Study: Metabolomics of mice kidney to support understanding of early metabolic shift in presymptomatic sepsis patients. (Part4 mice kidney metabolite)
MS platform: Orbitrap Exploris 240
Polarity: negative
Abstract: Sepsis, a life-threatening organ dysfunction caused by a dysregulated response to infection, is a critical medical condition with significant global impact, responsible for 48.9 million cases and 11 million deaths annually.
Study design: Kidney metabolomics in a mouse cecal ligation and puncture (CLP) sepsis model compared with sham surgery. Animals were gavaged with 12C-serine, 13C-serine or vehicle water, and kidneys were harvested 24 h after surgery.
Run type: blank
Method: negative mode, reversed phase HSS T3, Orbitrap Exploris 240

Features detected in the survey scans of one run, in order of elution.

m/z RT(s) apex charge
75.009 626 2.8e4 -
173.876 627 4.1e4 -
519.778 627 3.8e4 -
463.890 627 3.5e4 -
433.872 627 3.3e4 -
251.852 627 3.2e4 -
270.971 627 3.1e4 -
557.814 627 3.0e4 -
115.957 627 2.7e4 -
588.821 627 2.6e4 -
624.804 627 4.4e4 -
278.890 627 4.0e4 -
665.777 627 3.8e4 -
418.846 627 3.5e4 -
244.884 627 3.2e4 -
130.940 627 3.1e4 -
497.813 627 3.0e4 -
115.903 627 3.0e4 -
228.897 627 2.9e4 -
132.923 628 9.5e4 -
175.962 628 7.7e4 -
325.907 628 3.9e4 -
260.902 628 3.8e4 -
210.916 628 3.8e4 -
324.908 628 3.0e4 -
455.786 628 2.9e4 -
128.871 628 2.6e4 -
285.853 628 5.8e4 -
189.940 628 3.1e4 -
147.942 628 3.1e4 -
657.717 629 4.7e4 -
793.690 629 4.7e4 -
178.961 629 4.4e4 -
210.867 629 3.9e4 -
89.941 629 3.8e4 -
186.934 629 3.3e4 -
136.906 629 3.3e4 -
464.164 629 3.2e4 -
146.943 629 3.0e4 -
367.877 630 4.2e4 -
654.720 630 3.6e4 -
482.811 630 3.6e4 -
251.938 630 3.6e4 -
673.705 630 3.3e4 -
202.929 630 4.0e4 -
251.915 630 3.6e4 -
101.981 631 3.5e4 -
297.925 631 3.4e4 -
191.946 631 3.1e4 -
266.919 631 2.7e4 -
602.764 631 2.5e4 -
308.864 632 3.4e4 -
233.890 632 2.9e4 -
290.890 633 2.8e4 -
138.899 633 2.8e4 -
469.284 634 1.2e5 1
654.806 634 4.9e4 -
860.676 634 3.1e4 -
236.920 634 2.7e4 -
158.939 634 8.5e4 -
114.949 634 6.3e4 -
350.858 634 6.0e4 -
157.863 634 4.3e4 -
288.936 634 4.2e4 -
611.717 634 3.9e4 -
181.907 634 3.2e4 -
130.984 635 3.2e4 -
117.000 635 2.9e4 -
319.890 635 2.6e4 -
669.750 635 2.6e4 -
209.929 635 2.6e4 -
188.888 635 2.5e4 -
204.017 636 3.2e4 -
141.936 636 2.7e4 -
489.826 636 4.2e4 -
274.960 636 3.0e4 -
304.915 637 5.5e4 -
340.203 637 4.4e4 -
624.754 637 3.6e4 -
374.132 637 2.9e4 -
355.849 637 2.5e4 -
414.851 638 4.1e4 -
147.935 638 3.9e4 -
494.816 638 3.8e4 -
191.932 638 3.8e4 -
754.740 638 3.5e4 -
224.908 638 3.3e4 -
155.897 638 3.3e4 -
187.889 638 2.7e4 -
312.836 638 1.3e5 -
225.799 638 1.1e5 -
498.785 638 1.1e5 -
142.929 638 1.0e5 -
527.808 638 9.6e4 -
597.790 638 6.7e4 -
262.858 638 5.5e4 -
229.862 638 5.3e4 -
102.942 638 5.0e4 -
583.810 638 4.7e4 -
307.893 638 4.2e4 -
